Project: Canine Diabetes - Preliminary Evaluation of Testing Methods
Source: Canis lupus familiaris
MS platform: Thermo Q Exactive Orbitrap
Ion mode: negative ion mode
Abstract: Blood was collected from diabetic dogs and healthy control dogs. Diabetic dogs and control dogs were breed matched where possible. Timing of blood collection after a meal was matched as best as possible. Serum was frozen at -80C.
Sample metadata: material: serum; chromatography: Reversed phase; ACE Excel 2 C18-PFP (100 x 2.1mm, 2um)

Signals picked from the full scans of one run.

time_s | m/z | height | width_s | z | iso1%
39 | 444.891 | 1.2e6 | 1 | - | -
39 | 646.857 | 9.7e5 | 1 | - | -
39 | 636.828 | 8.4e5 | 1 | - | -
39 | 570.837 | 8.2e5 | 1 | - | -
39 | 512.879 | 7.9e5 | 1 | - | -
40 | 238.932 | 9.8e6 | 1 | 1 | 3
40 | 170.944 | 4.6e6 | 2 | 1 | 3
40 | 364.878 | 3.5e6 | 1 | 1 | 4
40 | 432.865 | 2.1e6 | 1 | - | -
40 | 500.853 | 1.5e6 | 1 | - | -
40 | 434.862 | 1.4e6 | 1 | - | -
40 | 492.821 | 1.1e6 | 1 | - | -
40 | 490.824 | 1.0e6 | 1 | - | -
40 | 502.850 | 9.0e5 | 1 | - | -
40 | 560.808 | 8.7e5 | 1 | - | -
40 | 558.811 | 8.3e5 | 1 | - | -
40 | 296.890 | 7.2e6 | 1 | 1 | 3
40 | 354.849 | 2.5e6 | 2 | - | -
40 | 356.846 | 2.4e6 | 2 | 1 | 4
40 | 422.837 | 1.3e6 | 1 | - | -
40 | 424.834 | 1.3e6 | 1 | - | -
40 | 482.792 | 1.1e6 | 1 | - | -
40 | 540.751 | 8.8e5 | 1 | - | -
40 | 480.796 | 8.2e5 | 1 | - | -
40 | 550.780 | 7.5e5 | 1 | - | -
40 | 300.884 | 6.9e5 | 1 | - | -
40 | 102.957 | 3.1e7 | 3 | 1 | 1
40 | 228.903 | 6.9e6 | 3 | 1 | 2
40 | 414.805 | 1.3e6 | 3 | - | -
40 | 472.763 | 1.3e6 | 2 | - | -
40 | 412.808 | 1.1e6 | 3 | - | -
40 | 470.767 | 7.6e5 | 2 | - | -
40 | 598.709 | 7.5e5 | 1 | - | -
40 | 416.802 | 6.8e5 | 3 | - | -
40 | 232.897 | 6.7e5 | 3 | - | -
40 | 286.861 | 7.7e6 | 3 | 1 | 2
40 | 290.855 | 2.3e6 | 3 | - | -
40 | 406.773 | 1.0e6 | 3 | - | -
40 | 530.722 | 9.0e5 | 2 | - | -
40 | 588.680 | 8.7e5 | 2 | 1 | 20
40 | 474.760 | 7.7e5 | 2 | - | -
40 | 346.817 | 3.4e6 | 3 | 1 | 2
40 | 344.820 | 2.6e6 | 2 | - | -
40 | 462.735 | 1.7e6 | 2 | - | -
40 | 402.779 | 1.0e6 | 3 | - | -
40 | 520.693 | 1.0e6 | 2 | 1 | 16
41 | 222.868 | 2.6e6 | 2 | - | -
41 | 404.776 | 1.7e6 | 3 | - | -
41 | 394.747 | 1.6e6 | 3 | - | -
41 | 464.732 | 1.4e6 | 2 | - | -
41 | 396.744 | 1.3e6 | 3 | - | -
41 | 568.623 | 1.1e6 | 2 | 1 | 12
41 | 456.700 | 9.8e5 | 2 | - | -
41 | 460.738 | 9.6e5 | 2 | - | -
41 | 392.750 | 8.4e5 | 3 | - | -
41 | 582.646 | 7.4e5 | 2 | - | -
41 | 268.801 | 1.6e7 | 3 | - | -
41 | 278.830 | 1.5e7 | 2 | 1 | 1
41 | 276.832 | 1.1e7 | 2 | 1 | 1
41 | 266.804 | 1.0e7 | 3 | - | -
41 | 270.798 | 1.0e7 | 3 | - | -
41 | 210.842 | 8.3e6 | 3 | - | -
41 | 208.845 | 6.4e6 | 3 | - | -
41 | 336.788 | 4.1e6 | 2 | - | -
41 | 212.840 | 4.0e6 | 3 | - | -
41 | 272.795 | 3.3e6 | 3 | - | -
41 | 334.791 | 2.8e6 | 2 | - | -
41 | 338.785 | 2.7e6 | 2 | - | -
41 | 452.706 | 2.0e6 | 2 | - | -
41 | 454.703 | 1.7e6 | 2 | - | -
41 | 570.620 | 1.4e6 | 2 | 1 | 10
41 | 282.824 | 1.4e6 | 2 | - | -
41 | 578.652 | 1.2e6 | 2 | 1 | 20
41 | 510.664 | 1.0e6 | 2 | 1 | 18
41 | 450.709 | 8.2e5 | 2 | - | -
41 | 92.928 | 5.1e7 | 4 | - | -
41 | 94.925 | 3.4e7 | 4 | - | -
41 | 96.922 | 5.7e6 | 4 | - | -
41 | 340.782 | 9.2e5 | 2 | - | -
41 | 214.836 | 8.0e5 | 3 | - | -
41 | 220.871 | 7.5e6 | 2 | 1 | 1
41 | 284.775 | 1.6e6 | 3 | - | -
41 | 286.772 | 1.2e6 | 3 | - | -
41 | 282.778 | 1.1e6 | 3 | - | -
42 | 218.874 | 7.9e6 | 2 | - | -
42 | 160.915 | 4.7e6 | 3 | - | -
42 | 294.804 | 1.5e6 | 2 | - | -
42 | 110.899 | 1.2e6 | 4 | - | -
42 | 292.807 | 1.0e6 | 2 | - | -
42 | 296.801 | 7.6e5 | 2 | - | -
42 | 304.832 | 7.0e5 | 2 | - | -
42 | 162.912 | 3.3e6 | 3 | - | -
42 | 222.050 | 8.0e5 | 1 | - | -
42 | 179.056 | 8.0e7 | 1 | 1 | 7
42 | 225.061 | 4.1e7 | 1 | 1 | 8
42 | 89.024 | 1.7e7 | 1 | 1 | 3
42 | 161.046 | 1.4e7 | 1 | 1 | 5
42 | 113.024 | 9.8e6 | 1 | 1 | 7
42 | 119.035 | 9.7e6 | 1 | 1 | 5
42 | 143.035 | 8.7e6 | 1 | 1 | 7
42 | 101.024 | 8.0e6 | 1 | 1 | 4
42 | 71.013 | 4.0e6 | 1 | - | -
42 | 131.035 | 3.2e6 | 1 | - | -
42 | 149.046 | 2.1e6 | 1 | - | -
42 | 125.024 | 7.4e5 | 1 | - | -
42 | 154.062 | 1.2e7 | 1 | 1 | 6
42 | 118.051 | 8.0e6 | 1 | - | -
42 | 168.078 | 1.1e6 | 1 | - | -
42 | 104.035 | 9.4e5 | 2 | - | -
43 | 152.884 | 1.3e7 | 4 | - | -
43 | 150.887 | 1.3e7 | 4 | - | -
43 | 154.881 | 4.2e6 | 4 | - | -
43 | 386.715 | 2.4e6 | 1 | - | -
43 | 384.718 | 2.4e6 | 1 | - | -
43 | 502.632 | 1.8e6 | 1 | - | -
43 | 444.674 | 1.8e6 | 1 | - | -
43 | 560.591 | 1.5e6 | 3 | - | -
43 | 442.677 | 1.5e6 | 1 | - | -
43 | 504.629 | 1.4e6 | 1 | - | -
43 | 562.588 | 1.3e6 | 3 | - | -
43 | 446.671 | 1.2e6 | 1 | - | -
43 | 558.594 | 1.1e6 | 3 | - | -
43 | 500.635 | 1.1e6 | 1 | 1 | 11
43 | 388.712 | 1.1e6 | 1 | - | -
43 | 382.721 | 1.0e6 | 1 | - | -
43 | 796.419 | 9.0e5 | 1 | - | -
43 | 131.046 | 8.9e5 | 1 | - | -
43 | 138.875 | 8.8e5 | 1 | - | -
43 | 212.021 | 7.9e5 | 1 | - | -
43 | 794.421 | 7.9e5 | 1 | - | -
43 | 136.877 | 7.0e5 | 1 | - | -
43 | 564.584 | 6.8e5 | 3 | - | -
43 | 440.679 | 6.6e5 | 1 | - | -
43 | 326.759 | 4.9e6 | 1 | - | -
43 | 328.756 | 3.7e6 | 1 | - | -
43 | 324.762 | 2.4e6 | 1 | - | -
43 | 330.753 | 1.8e6 | 1 | - | -
43 | 126.003 | 9.0e5 | 2 | - | -
43 | 215.362 | 1.5e6 | 1 | - | -
43 | 357.839 | 9.0e5 | 1 | - | -
43 | 494.811 | 7.3e5 | 1 | - | -
43 | 145.062 | 2.1e7 | 3 | 1 | 6
43 | 203.021 | 3.7e6 | 2 | - | -
43 | 297.884 | 1.2e6 | 1 | - | -
43 | 320.934 | 1.2e6 | 1 | - | -
43 | 241.921 | 1.2e6 | 1 | - | -
43 | 214.704 | 1.1e6 | 1 | - | -
43 | 205.018 | 1.0e6 | 2 | - | -
43 | 299.880 | 9.4e5 | 1 | - | -
43 | 181.038 | 9.1e5 | 2 | - | -
43 | 173.105 | 8.9e5 | 2 | - | -
43 | 436.852 | 8.8e5 | 1 | - | -
43 | 378.893 | 7.8e5 | 1 | - | -
43 | 355.841 | 7.7e5 | 1 | - | -
43 | 124.007 | 2.0e7 | 2 | 1 | 2
43 | 181.966 | 6.4e6 | 1 | - | -
43 | 178.049 | 6.0e6 | 3 | - | -
43 | 183.963 | 2.4e6 | 1 | - | -
43 | 231.027 | 1.8e6 | 3 | - | -
43 | 239.925 | 1.6e6 | 1 | - | -
43 | 262.976 | 1.6e6 | 1 | - | -
43 | 318.937 | 1.2e6 | 1 | - | -
43 | 304.070 | 1.1e6 | 2 | - | -
43 | 209.081 | 9.8e5 | 1 | - | -
43 | 355.088 | 8.8e5 | 1 | - | -
43 | 141.019 | 7.7e5 | 4 | - | -
43 | 177.040 | 1.3e7 | 3 | - | -
43 | 159.030 | 7.4e6 | 3 | - | -
43 | 175.025 | 6.4e6 | 3 | - | -
43 | 87.008 | 2.4e6 | 4 | - | -
43 | 281.004 | 2.3e6 | 3 | - | -
43 | 115.004 | 2.1e6 | 2 | - | -
43 | 357.103 | 2.0e6 | 1 | - | -
43 | 229.012 | 1.9e6 | 2 | - | -
43 | 325.125 | 1.9e6 | 3 | 1 | 12
43 | 189.004 | 1.8e6 | 2 | - | -
43 | 108.902 | 1.8e6 | 4 | - | -
43 | 147.030 | 1.6e6 | 2 | - | -
43 | 173.009 | 1.4e6 | 3 | - | -
43 | 142.998 | 1.2e6 | 2 | - | -
43 | 157.014 | 9.6e5 | 3 | - | -
43 | 127.004 | 8.6e5 | 2 | - | -
44 | 215.033 | 1.6e9 | 3 | 1 | 7
44 | 225.099 | 6.0e6 | 2 | 1 | 12
44 | 393.081 | 2.5e6 | 2 | 1 | 18
44 | 283.058 | 1.3e6 | 1 | - | -
44 | 357.060 | 8.3e5 | 2 | - | -
44 | 204.999 | 6.9e5 | 1 | - | -
44 | 213.018 | 2.5e7 | 3 | 1 | 5
44 | 193.035 | 1.2e7 | 3 | - | -
44 | 129.019 | 4.3e6 | 8 | 1 | 5
44 | 117.019 | 2.9e6 | 3 | - | -
44 | 103.003 | 2.4e6 | 3 | - | -
44 | 176.033 | 2.2e6 | 3 | - | -
44 | 207.015 | 1.7e6 | 2 | - | -
44 | 161.009 | 1.7e6 | 2 | - | -
44 | 130.999 | 1.3e6 | 2 | - | -
44 | 99.008 | 1.1e6 | 2 | - | -
44 | 211.002 | 9.7e5 | 3 | - | -
44 | 205.035 | 7.8e5 | 3 | - | -
44 | 100.016 | 7.7e5 | 3 | - | -
44 | 367.105 | 2.8e7 | 3 | 1 | 14
44 | 366.109 | 7.1e6 | 3 | - | -
44 | 219.015 | 1.3e6 | 2 | - | -
44 | 555.156 | 8.0e5 | 2 | - | -
44 | 547.168 | 7.3e5 | 2 | - | -
44 | 247.022 | 7.0e5 | 2 | - | -
44 | 197.022 | 1.4e7 | 3 | 1 | 7
44 | 155.012 | 2.9e6 | 3 | - | -
44 | 216.947 | 1.3e6 | 2 | - | -
44 | 78.918 | 3.4e6 | 2 | - | -
44 | 126.987 | 9.1e5 | 3 | - | -
45 | 223.045 | 8.8e7 | 3 | 1 | 8
45 | 195.051 | 1.1e7 | 4 | - | -
45 | 221.030 | 8.5e6 | 3 | 1 | 8
45 | 209.030 | 1.7e6 | 3 | - | -
45 | 241.030 | 1.7e6 | 2 | - | -
45 | 239.041 | 1.6e6 | 3 | - | -
45 | 237.025 | 1.5e6 | 3 | - | -
45 | 267.035 | 1.4e6 | 2 | - | -
45 | 183.007 | 1.3e6 | 3 | - | -
45 | 152.996 | 1.0e6 | 3 | - | -
45 | 157.009 | 9.0e5 | 3 | - | -
45 | 194.039 | 9.0e5 | 2 | - | -
45 | 410.099 | 7.7e5 | 1 | - | -
45 | 80.974 | 1.3e7 | 4 | - | -
45 | 82.971 | 5.5e6 | 4 | - | -
45 | 447.099 | 7.7e5 | 1 | - | -
45 | 80.916 | 4.7e6 | 2 | - | -
45 | 122.976 | 8.1e5 | 3 | - | -
45 | 124.991 | 1.7e7 | 4 | 1 | 3
45 | 163.018 | 1.1e6 | 2 | - | -
45 | 204.004 | 8.9e5 | 2 | - | -
45 | 258.982 | 1.8e7 | 3 | 1 | 9
45 | 78.918 | 4.3e6 | 2 | - | -
45 | 411.095 | 2.9e6 | 2 | 1 | 20
45 | 195.993 | 8.4e5 | 3 | - | -
45 | 196.055 | 7.3e5 | 4 | - | -
46 | 251.041 | 1.1e6 | 2 | - | -
46 | 154.899 | 7.1e5 | 3 | - | -
46 | 146.046 | 1.1e7 | 2 | 1 | 5
46 | 165.040 | 5.8e6 | 3 | - | -
46 | 257.054 | 1.8e6 | 3 | 1 | 18
46 | 239.115 | 1.6e6 | 1 | 1 | 13
46 | 292.072 | 1.5e6 | 2 | - | -
46 | 383.100 | 1.0e6 | 2 | - | -
46 | 353.090 | 7.5e5 | 3 | - | -
46 | 199.969 | 3.3e6 | 4 | - | -
46 | 295.048 | 1.2e6 | 2 | - | -
46 | 71.013 | 9.0e5 | 3 | - | -
46 | 277.037 | 2.9e6 | 2 | - | -
46 | 132.995 | 1.1e6 | 2 | - | -
46 | 276.040 | 7.4e5 | 2 | - | -
46 | 163.025 | 5.7e6 | 4 | 1 | 6
46 | 344.102 | 2.1e6 | 2 | 1 | 16
46 | 118.999 | 1.3e6 | 4 | - | -
46 | 174.088 | 2.8e7 | 2 | 1 | 6
46 | 164.039 | 7.6e6 | 2 | - | -
46 | 210.065 | 6.3e6 | 2 | 1 | 7
46 | 323.079 | 5.5e6 | 2 | 1 | 14
46 | 322.082 | 1.3e6 | 2 | - | -
46 | 179.020 | 1.1e6 | 2 | - | -
46 | 185.022 | 7.4e5 | 6 | - | -
47 | 189.021 | 7.5e5 | 1 | - | -
47 | 285.993 | 7.1e5 | 1 | - | -
47 | 394.116 | 7.0e5 | 1 | 1 | 17
47 | 131.083 | 4.0e6 | 2 | - | -
47 | 377.085 | 3.4e6 | 2 | 1 | 14
47 | 242.043 | 3.2e6 | 2 | 1 | 7
47 | 232.047 | 3.1e6 | 2 | 1 | 6
47 | 207.051 | 2.1e6 | 14 | - | -
47 | 126.905 | 1.9e6 | 1 | - | -
47 | 279.053 | 1.2e6 | 2 | - | -
47 | 315.093 | 1.2e6 | 2 | 1 | 13
47 | 200.015 | 7.9e5 | 2 | - | -
47 | 135.030 | 6.2e7 | 2 | 1 | 4
47 | 269.051 | 3.0e6 | 3 | 1 | 9
47 | 146.947 | 1.5e6 | 5 | - | -
47 | 75.008 | 9.4e5 | 2 | - | -
47 | 197.808 | 3.7e6 | 2 | 1 | 3
47 | 195.811 | 2.8e6 | 2 | 1 | 1
47 | 160.842 | 1.6e6 | 3 | - | -
47 | 162.839 | 1.5e6 | 3 | - | -
47 | 296.062 | 1.2e6 | 2 | 1 | 12
47 | 342.104 | 6.9e5 | 1 | - | -
48 | 193.013 | 6.6e6 | 2 | 1 | 5
48 | 152.048 | 7.2e6 | 2 | 1 | 6
48 | 157.037 | 3.9e7 | 2 | 1 | 4
48 | 114.031 | 8.8e5 | 3 | 1 | 3
48 | 247.031 | 6.9e5 | 2 | 1 | 7
48 | 206.067 | 1.3e6 | 3 | 1 | 10
49 | 191.020 | 5.3e6 | 4 | 1 | 7
49 | 152.002 | 1.5e6 | 3 | 1 | 3
49 | 162.077 | 2.7e6 | 2 | 1 | 7
49 | 178.983 | 9.4e5 | 3 | 1 | 6
49 | 174.046 | 7.2e5 | 2 | 1 | 6
49 | 207.015 | 5.4e6 | 4 | 1 | 7
49 | 201.035 | 1.4e6 | 3 | 1 | 7
49 | 282.083 | 1.2e6 | 2 | 1 | 9
49 | 199.038 | 4.0e6 | 3 | - | -
50 | 209.066 | 2.7e6 | 3 | 1 | 7
50 | 132.030 | 2.0e6 | 3 | 1 | 5
50 | 110.970 | 1.8e6 | 23 | - | -
50 | 180.034 | 1.1e6 | 2 | 1 | 5
50 | 228.996 | 7.5e5 | 4 | 1 | 7
50 | 105.019 | 3.8e6 | 3 | 1 | 4
50 | 200.965 | 3.7e6 | 24 | - | -
50 | 110.976 | 2.4e6 | 3 | - | -
50 | 149.045 | 6.6e6 | 3 | 1 | 6
51 | 211.028 | 9.3e5 | 2 | 1 | 8
51 | 277.042 | 1.1e6 | 2 | 1 | 8
51 | 187.047 | 3.4e6 | 2 | 1 | 5
51 | 223.024 | 1.0e6 | 2 | 1 | 6
52 | 220.939 | 1.5e6 | 4 | 1 | 7
52 | 75.008 | 8.5e5 | 7 | 1 | 3
52 | 182.013 | 7.9e5 | 3 | 1 | 4
53 | 276.066 | 7.6e5 | 3 | 1 | 12
53 | 88.040 | 7.1e5 | 2 | 1 | 4
54 | 130.062 | 2.2e6 | 2 | 1 | 4
54 | 274.104 | 7.8e5 | 3 | 1 | 11
55 | 103.003 | 1.3e6 | 3 | 1 | 3
55 | 188.104 | 7.3e6 | 3 | 1 | 7
55 | 157.037 | 2.5e6 | 2 | 1 | 4
56 | 206.103 | 8.2e6 | 3 | 1 | 9
56 | 196.074 | 2.2e6 | 3 | 1 | 7
57 | 119.035 | 1.1e7 | 3 | 1 | 4
57 | 250.093 | 5.3e6 | 3 | 1 | 10
57 | 340.088 | 3.7e6 | 3 | 1 | 12
57 | 146.082 | 2.9e6 | 3 | 1 | 6
57 | 501.194 | 8.5e5 | 2 | 1 | 20
57 | 166.018 | 2.2e6 | 3 | 1 | 4
57 | 281.015 | 1.1e6 | 3 | 1 | 9
57 | 155.046 | 8.0e5 | 2 | 1 | 6
58 | 173.093 | 6.9e6 | 3 | 1 | 8
58 | 226.996 | 9.0e5 | 4 | 1 | 8
59 | 196.028 | 8.0e5 | 2 | 1 | 5
61 | 173.057 | 7.8e5 | 3 | 1 | 7
62 | 144.030 | 8.9e5 | 5 | 1 | 5
63 | 133.014 | 5.1e6 | 4 | 1 | 5
65 | 196.073 | 7.1e5 | 2 | 1 | 9
65 | 146.046 | 1.4e6 | 3 | 1 | 5
65 | 124.991 | 1.7e7 | 3 | 1 | 2
66 | 174.956 | 1.5e6 | 12 | - | -
66 | 160.842 | 1.5e6 | 5 | 1 | 3
67 | 220.939 | 3.8e6 | 5 | - | -
67 | 116.072 | 1.6e6 | 3 | 1 | 6
67 | 119.035 | 1.5e7 | 3 | 1 | 4
68 | 112.986 | 2.0e7 | 3 | 1 | 2
70 | 116.035 | 1.2e6 | 3 | 1 | 7
71 | 89.111 | 1.4e6 | 1 | - | -
71 | 88.935 | 1.2e6 | 1 | - | -
72 | 89.991 | 1.4e6 | 320 | - | -
72 | 146.983 | 8.6e5 | 6 | - | -
72 | 201.002 | 1.5e6 | 6 | 1 | 9
72 | 224.023 | 8.7e5 | 2 | 1 | 6
73 | 201.038 | 6.5e6 | 5 | 1 | 8
73 | 157.012 | 2.2e6 | 6 | 1 | 6
73 | 146.082 | 1.9e6 | 3 | - | -
73 | 89.024 | 5.8e8 | 4 | 1 | 3
73 | 133.014 | 2.9e7 | 2 | 1 | 4
73 | 187.042 | 1.1e7 | 4 | 1 | 7
73 | 177.040 | 3.2e6 | 1 | 1 | 8
73 | 186.045 | 2.8e6 | 4 | - | -
73 | 269.088 | 1.0e6 | 4 | - | -
73 | 117.019 | 8.6e5 | 4 | - | -
73 | 71.013 | 7.1e5 | 2 | - | -
73 | 87.008 | 5.2e6 | 4 | 1 | 3
73 | 131.046 | 2.3e6 | 2 | - | -
73 | 149.009 | 1.8e6 | 2 | 1 | 7
73 | 263.008 | 1.3e6 | 5 | - | -
73 | 278.124 | 2.0e6 | 1 | 1 | 14
73 | 119.035 | 2.0e6 | 2 | 1 | 6
75 | 178.054 | 1.2e6 | 2 | - | -
75 | 187.109 | 1.1e6 | 3 | - | -
76 | 187.072 | 6.5e6 | 3 | 1 | 8
77 | 254.981 | 3.2e6 | 3 | 1 | 7
79 | 178.054 | 1.1e6 | 3 | - | -
79 | 160.842 | 7.9e5 | 18 | - | -
79 | 162.839 | 7.0e5 | 18 | - | -
81 | 111.020 | 6.7e5 | 3 | 1 | 6
83 | 148.044 | 2.4e6 | 3 | 1 | 7
84 | 333.057 | 7.5e5 | 4 | 1 | 13
85 | 243.062 | 3.0e6 | 3 | 1 | 10
91 | 147.030 | 8.0e5 | 4 | - | -
92 | 174.956 | 1.6e6 | 59 | - | -
93 | 362.084 | 6.4e6 | 3 | 1 | 15
93 | 318.094 | 1.0e7 | 3 | 1 | 13
93 | 370.056 | 2.2e6 | 4 | 1 | 12
93 | 272.089 | 1.1e7 | 3 | 1 | 12
93 | 308.065 | 2.9e6 | 3 | 1 | 11
97 | 173.986 | 1.5e6 | 3 | 1 | 5
97 | 129.019 | 2.7e6 | 5 | 1 | 6
103 | 194.927 | 6.6e5 | 17 | - | -
103 | 208.937 | 1.0e6 | 25 | 1 | 3
103 | 160.061 | 8.6e5 | 4 | 1 | 7
104 | 96.960 | 9.7e6 | 22 | - | -
106 | 83.025 | 1.6e6 | 3 | 1 | 4
107 | 128.035 | 1.9e7 | 4 | 1 | 5
107 | 167.021 | 7.5e6 | 3 | 1 | 5
107 | 257.016 | 1.4e6 | 4 | 1 | 7
